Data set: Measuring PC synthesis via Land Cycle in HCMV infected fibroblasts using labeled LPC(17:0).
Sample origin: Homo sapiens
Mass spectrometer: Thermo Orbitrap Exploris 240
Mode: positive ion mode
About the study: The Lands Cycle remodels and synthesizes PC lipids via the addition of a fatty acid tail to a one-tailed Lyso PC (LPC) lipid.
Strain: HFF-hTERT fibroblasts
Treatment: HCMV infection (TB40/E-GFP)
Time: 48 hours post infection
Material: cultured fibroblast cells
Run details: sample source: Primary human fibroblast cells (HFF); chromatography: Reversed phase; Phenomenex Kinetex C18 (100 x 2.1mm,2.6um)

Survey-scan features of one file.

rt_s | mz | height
110 | 211.130 | 6.9e4
110 | 271.190 | 6.7e4
110 | 311.146 | 6.5e4
110 | 354.227 | 5.2e4
111 | 217.081 | 7.7e4
111 | 373.220 | 6.7e4
111 | 346.974 | 6.1e4
112 | 265.141 | 1.1e5
112 | 223.130 | 8.5e4
112 | 359.183 | 7.7e4
112 | 279.156 | 7.0e4
112 | 277.141 | 7.0e4
112 | 293.172 | 7.0e4
112 | 347.146 | 6.1e4
113 | 319.151 | 2.2e5
113 | 441.225 | 1.9e5
113 | 440.212 | 1.5e5
113 | 237.146 | 9.9e4
113 | 253.141 | 7.5e4
114 | 345.203 | 2.9e5
114 | 337.162 | 8.3e4
114 | 309.203 | 7.8e4
114 | 265.177 | 7.6e4
114 | 247.107 | 6.7e4
114 | 267.157 | 6.2e4
114 | 255.157 | 5.4e4
114 | 317.136 | 1.7e5
114 | 254.211 | 1.3e5
114 | 294.204 | 1.1e5
114 | 311.219 | 7.8e4
114 | 307.188 | 7.4e4
114 | 823.314 | 6.9e4
114 | 349.198 | 6.0e4
115 | 274.274 | 1.8e5
115 | 333.167 | 1.2e5
115 | 489.225 | 1.1e5
115 | 207.174 | 1.0e5
115 | 206.131 | 9.3e4
115 | 291.157 | 5.3e4
116 | 818.358 | 1.9e5
116 | 277.180 | 1.5e5
116 | 764.617 | 1.2e5
116 | 303.195 | 1.1e5
116 | 291.195 | 1.0e5
116 | 484.269 | 9.2e4
116 | 269.175 | 8.1e4
116 | 221.117 | 8.1e4
116 | 759.662 | 7.8e4
116 | 301.180 | 7.5e4
116 | 365.157 | 7.2e4
116 | 223.169 | 6.2e4
116 | 766.614 | 6.1e4
116 | 319.190 | 5.9e4
116 | 233.154 | 5.7e4
116 | 754.706 | 5.7e4
117 | 265.180 | 1.5e5
117 | 342.191 | 1.5e5
117 | 277.143 | 1.3e5
117 | 765.578 | 1.3e5
117 | 757.664 | 1.1e5
117 | 760.623 | 1.1e5
117 | 267.195 | 9.3e4
117 | 247.169 | 8.5e4
117 | 360.202 | 6.8e4
117 | 205.159 | 6.7e4
117 | 337.201 | 6.6e4
117 | 605.327 | 6.6e4
117 | 755.667 | 6.5e4
117 | 207.138 | 6.4e4
117 | 752.709 | 6.1e4
117 | 217.107 | 6.0e4
117 | 297.170 | 5.2e4
118 | 287.200 | 1.4e5
118 | 273.185 | 8.4e4
118 | 279.159 | 6.6e4
118 | 209.060 | 6.0e4
118 | 245.190 | 5.1e4
119 | 255.159 | 9.0e4
119 | 414.285 | 6.2e4
119 | 293.175 | 5.8e4
119 | 307.191 | 5.6e4
119 | 758.626 | 5.0e4
119 | 267.123 | 2.6e5
119 | 440.281 | 2.4e5
119 | 281.175 | 1.7e5
119 | 341.196 | 1.2e5
119 | 209.117 | 1.1e5
119 | 323.186 | 9.5e4
119 | 275.164 | 6.3e4
119 | 306.214 | 6.0e4
119 | 323.222 | 5.4e4
120 | 419.240 | 2.2e5
120 | 321.206 | 8.8e4
120 | 295.190 | 8.3e4
120 | 285.133 | 7.8e4
120 | 209.154 | 7.2e4
120 | 372.243 | 7.0e4
120 | 470.332 | 6.8e4
120 | 279.195 | 6.5e4
120 | 263.164 | 6.5e4
120 | 221.154 | 6.3e4
120 | 289.180 | 6.1e4
120 | 706.306 | 5.2e4
121 | 285.206 | 7.5e4
122 | 305.211 | 1.7e5
122 | 329.005 | 7.9e4
122 | 309.206 | 6.2e4
122 | 514.358 | 6.1e4
122 | 237.185 | 6.1e4
122 | 203.143 | 5.3e4
123 | 541.394 | 1.0e5
123 | 218.154 | 8.5e4
123 | 560.427 | 8.2e4
123 | 311.185 | 7.5e4
123 | 327.008 | 6.0e4
123 | 439.285 | 6.0e4
123 | 630.442 | 5.8e4
123 | 259.169 | 6.8e4
123 | 528.374 | 6.8e4
123 | 269.175 | 6.5e4
123 | 413.217 | 5.1e4
124 | 249.185 | 1.1e5
124 | 251.164 | 6.8e4
124 | 263.162 | 5.2e4
125 | 559.424 | 3.9e5
125 | 345.206 | 6.0e4
125 | 329.175 | 5.5e4
126 | 572.400 | 8.1e4
127 | 261.185 | 7.5e4
127 | 259.206 | 5.3e4
128 | 321.167 | 8.3e4
128 | 249.185 | 8.2e4
128 | 257.154 | 5.0e4
129 | 297.167 | 7.5e4
130 | 277.180 | 9.1e4
130 | 275.200 | 7.9e4
132 | 599.436 | 5.9e4
133 | 273.091 | 1.2e5
133 | 586.416 | 6.6e4
134 | 281.175 | 6.0e4
134 | 210.193 | 5.5e4
136 | 285.094 | 7.8e4
137 | 209.117 | 8.8e4
137 | 431.219 | 7.9e4
137 | 271.169 | 7.3e4
137 | 363.232 | 5.6e4
137 | 323.185 | 5.2e4
141 | 409.237 | 9.1e4
141 | 594.160 | 8.4e4
141 | 277.143 | 5.9e4
141 | 263.200 | 5.0e4
142 | 209.190 | 2.6e5
142 | 277.180 | 6.2e4
142 | 674.504 | 6.2e5
142 | 322.180 | 8.9e4
142 | 244.206 | 6.2e4
142 | 253.216 | 5.7e4
143 | 241.177 | 6.4e4
145 | 251.201 | 9.4e4
145 | 556.275 | 7.8e4
148 | 289.216 | 1.5e5
150 | 234.162 | 6.2e4
151 | 221.117 | 8.6e4
151 | 299.162 | 6.7e4
151 | 277.180 | 1.3e5
152 | 484.254 | 3.6e5
153 | 271.206 | 5.5e4
155 | 285.185 | 7.5e4
156 | 732.546 | 2.5e5
156 | 327.078 | 5.3e4
160 | 277.180 | 1.4e5
162 | 307.227 | 7.4e4
162 | 357.147 | 5.8e4
163 | 390.170 | 6.6e4
164 | 269.190 | 6.4e4
166 | 277.180 | 1.3e5
167 | 517.247 | 1.3e5
170 | 790.588 | 8.7e4
171 | 237.185 | 1.0e5
172 | 315.195 | 5.9e4
172 | 283.079 | 5.4e4
173 | 201.204 | 7.5e4
175 | 235.169 | 2.1e5
175 | 277.180 | 1.1e5
175 | 791.591 | 5.2e4
177 | 200.201 | 3.4e5
177 | 315.195 | 7.1e4
179 | 516.243 | 3.1e5
182 | 345.185 | 1.7e5
186 | 708.489 | 8.4e4
188 | 293.208 | 8.2e4
188 | 752.515 | 7.0e4
189 | 301.141 | 1.1e5
193 | 664.463 | 1.0e5
193 | 620.437 | 9.8e4
194 | 400.254 | 5.7e4
196 | 576.411 | 8.4e4
197 | 399.251 | 2.8e5
197 | 383.204 | 5.1e4
197 | 532.384 | 6.2e4
